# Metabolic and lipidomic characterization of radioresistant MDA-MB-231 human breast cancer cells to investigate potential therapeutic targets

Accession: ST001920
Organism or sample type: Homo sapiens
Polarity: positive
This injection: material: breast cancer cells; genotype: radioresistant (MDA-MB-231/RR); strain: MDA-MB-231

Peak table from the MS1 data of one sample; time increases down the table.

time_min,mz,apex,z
1.68,825.5,2.6e4,-
1.68,834.8,2.5e4,-
1.68,783.2,2.0e4,-
1.69,1014.5,2.9e4,-
1.69,810.6,2.6e4,-
1.69,1035.5,2.6e4,-
1.69,685.8,2.2e4,-
1.69,810.2,2.1e4,-
1.69,707.6,2.1e4,-
1.69,829.3,1.9e4,-
1.69,1041.7,1.9e4,-
1.69,832.8,2.9e4,-
1.69,806.2,2.2e4,-
1.69,598.7,2.2e4,-
1.69,796.2,2.1e4,-
1.69,702.2,2.1e4,-
1.69,744.5,2.0e4,-
1.69,1038.4,1.9e4,-
1.69,820.5,4.0e4,-
1.69,611.9,3.9e4,-
1.69,720.4,3.6e4,-
1.69,762.6,2.8e4,1
1.69,833.9,2.6e4,-
1.69,796.6,2.5e4,-
1.69,830.4,2.1e4,-
1.69,626.0,2.0e4,-
1.69,608.1,3.5e4,-
1.69,832.0,2.8e4,-
1.69,508.6,2.5e4,-
1.69,607.0,2.5e4,-
1.69,828.7,2.3e4,-
1.69,1039.2,2.2e4,-
1.69,823.4,2.1e4,-
1.69,792.4,2.1e4,-
1.69,772.7,2.0e4,-
1.69,832.2,1.9e4,-
1.69,842.0,1.9e4,-
1.69,790.2,3.0e4,-
1.69,985.5,2.4e4,-
1.69,718.4,2.3e4,-
1.69,734.1,2.0e4,-
1.69,614.6,2.0e4,-
1.69,835.5,1.9e4,-
1.70,612.7,2.3e4,-
1.70,827.0,2.3e4,-
1.70,687.7,2.1e4,-
1.70,622.9,2.1e4,-
1.70,670.9,2.1e4,-
1.70,679.9,2.1e4,-
1.70,707.5,1.9e4,-
1.70,624.9,3.5e4,-
1.70,775.0,3.2e4,1
1.70,1034.4,2.9e4,-
1.70,744.4,1.9e4,-
1.70,627.0,3.2e4,-
1.70,768.3,2.5e4,-
1.70,986.7,2.0e4,-
1.70,508.5,1.9e4,-
1.70,606.8,2.3e4,-
1.70,480.7,1.9e4,-
1.70,1168.4,2.4e4,-
1.71,684.1,3.0e4,-
1.71,775.2,2.8e4,-
1.71,586.3,2.8e4,-
1.71,590.8,2.8e4,-
1.71,774.7,2.5e4,-
1.71,894.6,2.4e4,-
1.71,533.1,2.1e4,-
1.71,827.8,2.1e4,1
1.71,579.1,3.5e4,-
1.71,583.2,2.1e4,-
1.71,718.7,2.1e4,-
1.71,730.5,2.0e4,-
1.71,820.9,2.8e4,-
1.71,706.6,2.5e4,-
1.71,823.8,2.4e4,-
1.71,504.5,2.1e4,-
1.71,826.0,2.0e4,-
1.71,575.6,1.9e4,-
1.71,895.5,3.4e4,-
1.71,895.3,3.2e4,-
1.71,733.5,3.0e4,-
1.71,625.6,2.5e4,-
1.71,617.0,2.4e4,-
1.71,1038.0,2.1e4,1
1.71,721.5,1.9e4,-
1.71,576.7,3.1e4,-
1.71,1033.2,3.1e4,-
1.71,817.2,3.0e4,-
1.71,826.4,2.3e4,-
1.71,1044.2,2.2e4,1
1.71,580.8,2.1e4,-
1.72,816.2,3.6e4,-
1.72,1009.5,3.5e4,-
1.72,576.2,2.7e4,-
1.72,685.1,2.7e4,-
1.72,832.8,2.6e4,-
1.72,626.6,2.4e4,-
1.72,805.5,2.3e4,-
1.72,522.1,1.9e4,-
